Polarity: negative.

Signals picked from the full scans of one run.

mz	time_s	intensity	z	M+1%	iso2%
140.899	372	1.9e1	-	-	-
261.823	374	7.1e0	-	-	-
840.436	375	1.2e1	-	-	-
302.783	375	1.1e1	-	-	-
564.696	375	3.0e0	-	-	-
143.900	378	1.6e1	-	-	-
640.094	379	1.4e1	-	-	-
247.940	380	1.2e1	-	-	-
561.328	380	1.0e1	-	-	-
200.893	380	9.6e0	-	-	-
102.933	380	7.9e0	-	-	-
102.951	381	1.1e1	-	-	-
645.260	381	7.8e0	-	-	-
101.968	381	5.1e0	-	-	-
675.259	382	1.4e1	-	-	-
641.118	382	1.1e1	-	-	-
217.827	382	9.1e0	-	-	-
747.054	382	3.0e0	-	-	-
395.033	383	1.9e1	-	-	-
166.892	383	7.1e0	-	-	-
307.782	385	1.2e1	-	-	-
631.273	385	1.1e1	-	-	-
643.111	386	1.2e1	-	-	-
117.927	386	8.1e0	-	-	-
485.237	387	1.3e1	-	-	-
144.895	388	2.3e1	-	-	-
100.934	388	1.7e1	-	-	-
190.890	389	1.4e1	-	-	-
145.899	389	1.4e1	-	-	-
140.899	390	1.8e1	-	-	-
137.005	391	1.2e1	-	-	-
302.786	391	1.1e1	-	-	-
214.818	391	5.1e0	-	-	-
134.893	391	3.0e0	-	-	-
178.845	392	2.0e1	-	-	-
248.941	392	1.9e1	-	-	-
244.863	392	8.1e0	-	-	-
100.929	392	4.1e0	-	-	-
324.753	394	5.1e0	-	-	-
501.296	394	3.0e0	-	-	-
